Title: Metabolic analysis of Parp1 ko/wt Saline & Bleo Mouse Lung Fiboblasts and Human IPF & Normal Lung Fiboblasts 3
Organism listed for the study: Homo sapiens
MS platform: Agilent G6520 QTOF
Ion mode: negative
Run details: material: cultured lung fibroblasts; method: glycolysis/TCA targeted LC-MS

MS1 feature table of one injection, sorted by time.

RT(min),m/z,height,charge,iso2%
9.43,332.919,5.3e2,-,-
9.43,150.931,4.8e2,-,-
9.45,330.920,9.9e2,-,-
9.45,197.805,6.1e2,-,-
9.45,286.098,4.7e2,-,-
9.46,293.178,5.6e2,-,-
9.48,276.051,6.1e2,-,-
9.50,1007.995,7.7e2,-,-
9.50,305.023,6.6e2,-,-
9.50,194.905,5.7e2,-,-
9.50,271.156,5.6e2,-,-
9.53,136.892,5.0e2,-,-
9.55,130.087,9.0e2,-,-
9.55,250.038,8.5e2,-,-
9.55,332.917,7.0e2,-,-
9.56,332.913,6.3e2,-,-
9.56,257.925,5.5e2,-,-
9.58,138.018,6.7e2,-,-
9.60,1046.007,1.0e3,-,-
9.60,693.972,9.9e2,-,-
9.60,828.988,8.1e2,-,-
9.60,209.070,7.7e2,-,-
9.60,183.003,7.3e2,-,-
9.60,387.016,7.1e2,-,-
9.60,715.977,6.7e2,-,-
9.60,593.977,6.7e2,-,-
9.60,989.016,6.4e2,-,-
9.60,692.982,6.2e2,-,-
9.60,1034.991,6.2e2,-,-
9.60,311.167,5.0e2,-,-
9.60,469.944,4.5e2,-,-
9.61,299.003,8.4e2,-,-
9.63,142.019,5.9e2,-,-
9.63,365.025,5.6e2,-,-
9.65,152.002,9.1e2,-,-
9.65,177.038,7.5e2,-,-
9.65,1005.013,4.7e2,-,-
9.65,173.957,4.6e2,-,-
9.66,235.179,7.5e2,-,-
9.68,330.920,1.0e3,-,-
9.68,263.053,1.0e3,-,-
9.68,136.889,5.5e2,-,-
9.68,197.807,4.5e2,-,-
9.70,345.085,6.6e2,-,-
9.70,150.935,5.5e2,-,-
9.71,345.090,8.5e2,-,-
9.73,181.002,6.4e2,-,-
9.75,280.978,5.5e2,-,-
9.75,194.906,5.4e2,-,-
9.75,715.969,5.2e2,-,-
9.75,709.938,5.1e2,-,-
9.75,179.014,4.6e2,-,-
9.76,232.925,9.9e2,-,-
9.76,116.074,6.3e2,-,-
9.78,729.001,7.5e2,-,-
9.78,209.067,5.0e2,-,-
9.78,449.098,4.9e2,-,-
9.81,279.232,6.1e2,-,-
9.81,994.030,6.0e2,-,-
9.81,1063.015,5.1e2,-,-
9.81,692.973,5.1e2,-,-
9.81,423.095,4.7e2,-,-
9.83,197.809,5.3e2,-,-
9.83,960.980,4.7e2,-,-
9.84,314.905,4.8e2,-,-
9.86,1036.073,4.7e2,-,-
9.88,271.087,6.0e2,-,-
9.88,195.810,4.8e2,-,-
9.89,116.071,5.5e2,-,-
9.89,339.027,5.4e2,-,-
9.93,208.072,8.5e2,-,-
9.93,286.909,6.4e2,-,-
9.96,176.988,9.4e2,-,-
9.96,729.002,8.1e2,-,-
9.96,429.004,5.3e2,-,-
9.96,1034.984,4.6e2,-,-
9.98,299.003,1.0e3,-,-
9.98,347.007,8.9e2,-,-
9.98,969.007,7.2e2,-,-
9.98,201.038,7.0e2,-,-
9.99,235.182,8.5e2,-,-
9.99,223.020,8.1e2,-,-
9.99,262.062,5.9e2,-,-
10.01,242.174,6.6e2,-,-
10.01,449.097,4.6e2,-,-
10.03,145.061,8.7e2,-,-
10.04,312.907,9.5e2,-,-
10.06,130.089,6.5e2,-,-
10.08,325.012,5.7e2,-,-
10.08,423.086,5.6e2,-,-
10.08,882.023,5.5e2,-,-
10.08,142.018,5.5e2,-,-
10.08,866.003,5.0e2,-,-
10.09,978.972,8.9e2,-,-
10.09,1010.016,5.7e2,-,-
10.11,941.000,7.8e2,-,-
10.11,262.060,7.7e2,-,-
10.11,1007.999,7.4e2,-,-
10.11,183.004,7.1e2,-,-
10.11,250.036,7.0e2,-,-
